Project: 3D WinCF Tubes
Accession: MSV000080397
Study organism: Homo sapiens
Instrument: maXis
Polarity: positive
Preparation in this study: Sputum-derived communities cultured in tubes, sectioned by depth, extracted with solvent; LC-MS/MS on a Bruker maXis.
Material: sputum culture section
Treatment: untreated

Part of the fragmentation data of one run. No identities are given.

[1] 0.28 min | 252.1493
mz: 97.0872 98.0782 98.9301 112.9082 112.9295 119.0515 125.0861 136.0809 137.0829 154.0978 167.1426 194.1615 195.1422 196.1408
RA: 0.068 0.095 0.076 0.070 0.070 0.162 0.115 1.000 0.101 0.106 0.096 0.073 0.310 0.060

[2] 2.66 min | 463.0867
mz: 81.0279 112.0481 120.0389 136.0584 152.0522 161.0590 182.1373 187.0692 188.0726 216.0861 217.0909 306.1282 386.1002 393.0962
RA: 0.137 0.581 0.158 1.000 0.215 0.255 0.149 0.149 0.160 0.240 0.202 0.139 0.149 0.143

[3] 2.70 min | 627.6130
mz: 112.0471 136.0583 152.0536 153.0625 162.0598 216.0845 314.0604 341.1813 412.0350 453.2026 492.0756 511.2460 624.2930 625.2877
RA: 1.000 0.906 0.479 0.246 0.282 0.629 0.317 0.223 0.239 0.232 0.253 0.408 0.279 0.542

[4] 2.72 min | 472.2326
mz: 86.0578 127.0497 152.0526 155.0400 189.0842 191.9650 192.0532 216.0860 258.1041 285.1414 305.0509 386.6981 387.1928 427.1719
RA: 0.212 0.318 0.287 0.306 1.000 0.214 0.223 0.248 0.270 0.237 0.267 0.270 0.356 0.245

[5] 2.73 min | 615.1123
mz: 81.0299 112.0476 136.0571 192.0739 204.0847 216.0879 218.1232 232.0799 258.1043 325.1231 395.6781 457.2195 602.6111 613.3801
RA: 0.167 1.000 0.899 0.257 0.165 0.179 0.181 0.226 0.174 0.165 0.179 0.183 0.195 0.169

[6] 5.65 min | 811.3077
mz: 162.0472 184.0737 225.1102 292.1494 332.3063 409.1606 411.1615 425.1336 425.1822 426.0809 426.1367 427.1375 433.7587 534.0027
RA: 0.057 0.077 0.053 0.049 0.050 0.097 0.051 1.000 0.142 0.058 0.232 0.059 0.051 0.050

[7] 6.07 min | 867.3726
mz: 269.1224 321.0103 437.1848 452.3736 453.1656 453.3334 454.1696 455.1691 456.1672 607.5496 618.0312 652.7485 673.0726 810.4376
RA: 0.072 0.065 0.112 0.059 1.000 0.068 0.233 0.122 0.073 0.059 0.071 0.073 0.064 0.081

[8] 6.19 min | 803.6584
mz: 115.0689 152.8143 162.9925 184.0730 240.0946 275.1467 308.3060 335.2066 380.1121 424.0674 437.2019 582.8607 632.7465 701.3426
RA: 0.108 0.151 0.112 1.000 0.116 0.121 0.127 0.108 0.112 0.127 0.119 0.121 0.123 0.138

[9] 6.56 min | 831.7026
mz: 104.1053 135.0017 184.0707 219.0496 277.1493 278.8994 437.2029 520.3433 541.1850 648.6229 683.1711 690.6561 814.5767 831.6981
RA: 0.105 0.125 1.000 0.108 0.113 0.098 0.113 0.105 0.111 0.111 0.091 0.115 0.099 0.105

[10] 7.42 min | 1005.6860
mz: 104.1050 120.9204 184.0720 258.1200 263.0974 506.3650 524.3698 525.3718 526.2891 526.3714 527.2847 527.3623 546.3447 547.3503
RA: 0.108 0.046 0.084 0.054 0.050 0.076 1.000 0.415 0.068 0.195 0.076 0.070 0.125 0.064

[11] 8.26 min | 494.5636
mz: 197.0414 210.1847 231.0727 251.0430 270.3111 307.1057 309.1165 363.1654 364.1682 383.3321 418.3640 441.2113 453.2837 494.5644
RA: 0.124 0.135 0.133 0.191 0.262 0.472 0.127 0.541 0.208 0.161 0.140 0.131 0.137 1.000

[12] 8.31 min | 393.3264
mz: 86.0902 100.0699 127.0784 176.8427 184.0702 190.0939 195.1233 262.2500 264.2650 265.2784 266.2798 351.1750 391.3663 393.3248
RA: 0.135 0.135 0.137 0.153 0.329 0.255 0.120 0.220 0.177 0.112 0.118 0.129 0.112 1.000

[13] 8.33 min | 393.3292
mz: 85.0990 107.0877 124.9964 126.8793 135.0016 150.0185 184.0698 202.1926 265.2667 323.1909 333.2859 377.3137 391.1758 393.3255
RA: 0.136 0.170 0.161 0.148 0.145 0.128 0.655 0.139 0.132 0.150 0.132 0.148 0.183 1.000

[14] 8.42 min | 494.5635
mz: 167.0397 168.0391 195.1120 220.1711 251.0393 282.3250 307.1062 322.3459 361.2519 384.2972 419.2348 439.9239 478.3323 494.5634
RA: 0.060 0.059 0.064 0.056 0.056 0.066 0.136 0.100 0.057 0.057 0.055 0.058 0.059 1.000

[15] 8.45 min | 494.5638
mz: 96.0833 124.0334 147.0141 197.1499 217.1230 236.1219 242.2832 251.0436 278.1685 292.2625 363.1592 365.1846 377.3572 494.5634
RA: 0.102 0.116 0.102 0.093 0.113 0.093 0.105 0.155 0.098 0.093 0.135 0.093 0.102 1.000

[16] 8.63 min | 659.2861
mz: 79.0519 166.0905 204.0421 254.1176 274.0955 276.1200 425.7552 439.2154 495.2634 521.2714 521.4404 551.3284 640.3240 659.2846
RA: 0.131 0.114 0.124 0.130 0.116 0.133 0.133 0.118 0.182 0.114 0.126 0.162 0.162 1.000

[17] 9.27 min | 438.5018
mz: 105.0668 127.9137 174.1228 214.2511 242.2870 268.2953 270.3343 326.3022 335.1685 337.1841 369.2044 391.3057 436.3931 438.5004
RA: 0.140 0.136 0.153 0.116 0.125 0.196 0.136 0.181 0.129 0.116 0.116 0.125 0.162 1.000

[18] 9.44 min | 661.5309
mz: 264.2711 313.2737 314.2773 353.2237 353.3053 440.2160 495.2687 496.2726 502.4937 503.5179 520.5135 523.4678 551.3234 659.5159
RA: 0.646 1.000 0.774 0.390 0.349 0.344 0.344 0.369 0.625 0.631 0.528 0.625 0.692 0.790

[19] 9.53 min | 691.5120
mz: 184.0735 185.1389 239.2386 265.2502 283.0918 375.9430 410.2590 550.4929 551.5013 552.5051 688.4655 688.6257 689.4923 691.5116
RA: 0.239 0.099 0.113 0.090 0.117 0.102 0.137 0.120 0.189 0.103 0.150 0.143 0.196 1.000

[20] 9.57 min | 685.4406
mz: 108.8497 184.0664 227.1274 296.0877 327.1990 339.2888 351.2545 439.2044 497.2695 529.9003 546.9717 617.5191 683.4029 685.4417
RA: 0.113 0.113 0.179 0.127 0.113 0.125 0.150 0.158 0.129 0.115 0.113 0.112 0.127 1.000

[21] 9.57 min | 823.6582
mz: 181.0474 184.0710 264.2678 305.9797 423.3208 423.3972 424.3237 424.3870 441.3293 442.3452 565.6746 766.5704 820.5585 820.6155
RA: 0.093 0.895 0.105 0.162 1.000 0.115 0.207 0.092 0.175 0.092 0.088 0.135 0.086 0.094

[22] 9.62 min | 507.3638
mz: 86.0904 91.0536 132.0957 162.9041 163.0462 250.2734 254.2865 283.3190 313.2784 367.4384 388.3662 464.3412 492.5482 507.3615
RA: 0.343 0.326 0.320 0.337 0.320 0.355 0.372 0.331 0.360 0.343 0.337 0.360 0.320 1.000

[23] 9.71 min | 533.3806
mz: 187.0068 208.1262 221.1106 249.1546 269.2206 295.1747 355.2101 423.3107 491.3277 495.3027 531.3604 531.4085 531.5820 533.3781
RA: 0.140 0.138 0.151 0.124 0.148 0.136 0.124 0.117 0.126 0.132 0.126 0.237 0.136 1.000

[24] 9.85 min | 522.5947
mz: 139.0668 173.0252 184.0742 222.1226 256.2233 271.1975 271.3154 445.3029 450.4692 481.2791 499.3098 519.1683 520.5816 522.5993
RA: 0.065 0.076 0.067 0.062 0.067 0.063 0.071 0.065 0.062 0.075 0.064 0.093 0.172 1.000

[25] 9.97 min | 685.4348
mz: 95.0806 149.0994 159.0524 184.0688 213.1103 239.1439 245.1356 340.2881 349.2002 484.7327 493.4080 496.2542 671.4860 685.4325
RA: 0.121 0.129 0.105 0.162 0.104 0.105 0.105 0.107 0.146 0.107 0.104 0.109 0.104 1.000

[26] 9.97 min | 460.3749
mz: 95.0825 184.0742 187.0829 282.8435 326.2679 347.1746 389.2357 418.3255 420.3311 457.3474 457.4580 458.2960 458.4645 460.3747
RA: 0.114 0.095 0.137 0.101 0.101 0.097 0.101 0.196 0.139 0.093 0.105 0.095 0.124 1.000

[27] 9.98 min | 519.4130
mz: 97.0936 121.0911 258.9321 271.3188 364.2900 397.3885 421.9743 429.1426 477.3671 478.3716 516.3448 516.5358 517.5502 519.4190
RA: 0.262 0.262 0.325 0.262 0.293 0.298 0.283 0.330 0.660 0.351 0.304 0.267 0.340 1.000

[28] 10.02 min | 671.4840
mz: 116.0672 259.2397 282.2525 284.2700 298.2776 312.2872 333.2065 336.2126 338.2876 358.2670 668.8317 669.4713 669.5231 671.4861
RA: 0.154 0.154 0.152 0.149 0.154 0.156 0.163 0.147 0.158 0.165 0.163 0.213 0.156 1.000

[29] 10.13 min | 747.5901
mz: 183.1903 184.0711 185.0783 186.0760 199.2068 265.2470 267.2590 308.3065 465.2410 603.5294 604.5306 605.5474 606.5498 607.5680
RA: 0.040 1.000 0.090 0.063 0.043 0.051 0.053 0.049 0.067 0.095 0.100 0.287 0.164 0.056

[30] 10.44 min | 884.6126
mz: 146.9765 175.1310 184.0751 283.0183 305.9836 306.9842 505.9306 551.5018 606.5652 607.1124 719.5734 748.0699 833.2778 884.6183
RA: 0.134 0.128 0.169 0.188 0.184 0.206 0.103 0.111 0.107 0.117 0.118 0.107 0.126 1.000
